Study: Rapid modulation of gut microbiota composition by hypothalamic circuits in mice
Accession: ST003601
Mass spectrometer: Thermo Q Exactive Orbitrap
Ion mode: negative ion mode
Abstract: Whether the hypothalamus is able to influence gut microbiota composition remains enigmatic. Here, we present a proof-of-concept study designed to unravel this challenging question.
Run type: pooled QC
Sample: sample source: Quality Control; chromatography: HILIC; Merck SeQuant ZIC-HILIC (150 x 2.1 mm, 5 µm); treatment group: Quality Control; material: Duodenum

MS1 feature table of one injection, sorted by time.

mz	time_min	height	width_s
247.0399	4.91	4.7e4	26
311.1686	4.91	4.5e4	104
63.9925	4.91	4.5e4	26
338.0552	4.91	4.4e4	23
158.0106	4.91	4.2e4	26
410.1677	4.91	3.7e4	16
238.0206	4.91	3.3e4	23
375.1315	4.97	2.5e5	16
255.0886	4.97	2.1e5	16
225.0077	4.97	1.9e5	29
411.1079	4.97	1.9e5	13
201.0540	4.97	1.2e5	10
159.0310	4.97	1.2e5	23
236.0052	4.97	1.1e5	33
80.9656	4.97	7.8e4	36
177.0416	4.97	7.2e4	29
325.1845	4.97	7.2e4	59
577.1591	4.97	7.1e4	29
330.1308	4.97	6.7e4	29
740.5229	4.97	6.5e4	13
112.9912	4.97	6.3e4	36
160.8981	4.97	5.5e4	29
211.0828	4.97	5.5e4	13
151.9999	4.97	5.5e4	26
138.8614	4.97	5.2e4	20
403.1839	4.97	4.9e4	26
88.9886	4.97	4.7e4	23
136.0164	4.97	3.7e4	52
291.0985	5.02	8.5e5	20
204.0704	5.02	1.0e5	43
140.0365	5.02	9.9e4	42
239.0597	5.02	8.2e4	36
152.9970	5.02	6.1e4	72
115.0413	5.02	3.9e4	39
756.3418	5.08	5.2e5	20
333.0940	5.08	4.8e5	13
151.0329	5.08	4.2e5	23
357.0554	5.08	4.1e5	16
390.0977	5.08	3.8e5	13
371.0056	5.08	2.3e5	13
539.1811	5.08	2.1e5	20
200.0570	5.08	1.7e5	16
373.0028	5.08	1.6e5	16
110.0260	5.08	1.2e5	20
61.9864	5.08	1.0e5	33
72.2684	5.08	7.5e4	13
126.9303	5.08	5.1e4	101
122.0261	5.08	4.7e4	46
312.9293	5.08	3.5e4	23
327.2333	5.08	3.2e4	42
132.9931	5.13	8.7e5	72
257.0528	5.13	8.5e5	13
664.3032	5.13	3.8e5	16
187.0037	5.13	2.6e5	20
330.0241	5.13	2.0e5	55
108.0212	5.13	1.3e5	16
265.0188	5.13	1.3e5	16
278.9692	5.13	9.4e4	13
298.0615	5.13	8.6e4	13
189.0006	5.13	8.5e4	13
126.0321	5.13	7.7e4	26
244.0593	5.13	6.4e4	16
136.0528	5.13	3.9e4	59
86.0001	5.19	9.5e5	33
151.0339	5.19	6.2e5	13
197.0323	5.19	2.7e5	16
377.0839	5.19	2.1e5	13
158.0469	5.19	1.3e5	23
362.1026	5.19	1.2e5	16
150.9774	5.19	1.2e5	16
269.0662	5.19	9.6e4	13
182.9232	5.19	6.3e4	124
325.2387	5.19	5.1e4	16
221.0014	5.19	4.1e4	23
74.0376	5.19	3.9e4	13
68.9958	5.24	9.6e5	33
134.0188	5.24	7.2e5	13
182.9980	5.24	3.0e5	59
91.9911	5.24	1.5e5	13
188.0936	5.24	1.1e5	10
714.5099	5.24	5.4e4	46
116.0083	5.24	4.8e4	36
437.2675	5.24	4.8e4	16
304.2362	5.24	3.5e4	23
244.9855	5.24	2.9e4	20
155.0474	5.30	8.3e4	20
236.0528	5.30	7.3e4	13
269.0449	5.30	6.0e4	13
366.9848	5.35	1.0e5	69
133.0195	5.35	8.8e4	16
447.1344	5.35	6.8e4	20
134.8959	5.35	4.4e4	13
115.0049	5.41	7.0e5	36
163.0622	5.41	4.0e5	16
135.0196	5.41	1.8e5	29
136.8643	5.41	1.6e5	33
707.3162	5.41	6.1e4	65
145.0153	5.46	8.6e5	13
132.8691	5.46	5.7e5	33
228.9852	5.46	1.5e5	29
91.0280	5.46	1.5e5	108
85.0299	5.46	1.2e5	75
401.1569	5.46	6.7e4	13
183.0571	5.46	5.6e4	124
182.9250	5.46	3.9e4	29
229.0876	5.46	3.9e4	176
91.0189	5.46	3.5e4	16
137.0004	5.46	2.7e4	20
230.9979	5.51	4.0e5	88
182.9828	5.51	3.0e5	26
185.0573	5.51	8.1e4	20
180.0344	5.51	4.6e4	29
125.0368	5.51	4.5e4	49
138.8613	5.51	3.4e4	16
71.7951	5.51	3.4e4	33
453.3048	5.51	3.0e4	78
239.9974	5.57	6.8e4	39
151.9999	5.57	2.9e4	23
61.9882	5.62	8.6e5	29
68.9953	5.62	4.8e5	20
90.9803	5.62	1.1e5	49
245.0779	5.62	6.7e4	16
513.9633	5.62	6.2e4	32
145.0629	5.62	3.6e4	23
746.5143	5.62	3.3e4	26
179.0573	5.62	3.2e4	20
79.9564	5.62	2.9e4	26
193.0184	5.68	4.9e4	36
171.0786	5.68	3.2e4	33
514.3696	5.73	7.0e4	32
350.1285	5.73	5.2e4	19
168.9822	5.78	2.3e5	16
408.0905	5.78	1.7e5	13
325.2390	5.78	3.6e4	26
514.3585	5.84	9.7e4	39
128.5745	5.89	6.5e5	32
515.3194	5.89	3.9e5	29
515.3275	5.89	3.7e5	29
128.8252	5.89	1.7e5	39
515.3391	5.89	1.3e5	26
513.9816	5.89	8.0e4	26
391.1551	5.89	6.1e4	13
556.3333	5.94	9.8e4	23
79.9551	5.94	4.9e4	52
480.2758	5.94	4.3e4	39
547.2941	6.00	1.4e5	13
312.9991	6.05	2.2e5	13
336.1125	6.11	5.9e4	30
375.2756	6.11	3.9e4	20
68.9958	6.16	6.9e5	20
254.0150	6.16	4.4e5	20
229.0035	6.16	4.0e5	13
528.2630	6.16	4.0e5	13
231.9319	6.16	1.7e5	30
228.9824	6.16	1.2e5	20
147.0309	6.16	9.8e4	16
338.1279	6.16	8.0e4	10
83.0256	6.16	6.6e4	26
169.0516	6.16	6.5e4	23
127.0162	6.16	5.4e4	43
144.9930	6.16	5.1e4	30
114.9911	6.16	3.8e4	23
166.0156	6.16	3.5e4	26
125.0368	6.16	3.2e4	46
247.0935	6.22	9.2e5	10
417.1193	6.22	9.0e5	10
199.0385	6.22	8.1e5	10
226.9968	6.22	7.4e5	13
135.9721	6.22	6.8e5	30
762.3885	6.22	6.7e5	13
86.0001	6.22	5.9e5	33
718.3608	6.22	5.6e5	10
175.0257	6.22	3.5e5	13
134.8664	6.22	3.0e5	23
173.0576	6.22	2.9e5	16
239.0443	6.22	2.9e5	16
135.0197	6.22	2.9e5	13
66.0097	6.22	1.9e5	16
71.0139	6.22	1.7e5	23
136.8644	6.22	1.6e5	16
170.9436	6.22	1.2e5	13
229.0060	6.22	1.0e5	36
204.0340	6.22	9.2e4	16
209.0131	6.22	6.1e4	17
229.0096	6.22	5.3e4	20
366.9849	6.22	3.8e4	23
117.0571	6.22	3.7e4	40
82.9465	6.22	2.8e4	33
555.2736	6.27	6.3e5	13
706.3134	6.27	3.4e5	20
738.5084	6.27	1.1e5	20
337.0390	6.27	1.0e5	43
525.2693	6.27	8.3e4	13
740.5232	6.27	7.2e4	13
244.0939	6.27	7.1e4	17
178.9782	6.27	6.6e4	53
690.3194	6.27	5.0e4	17
138.0208	6.27	3.8e4	16
244.9856	6.27	3.1e4	17
182.9828	6.33	2.2e5	26
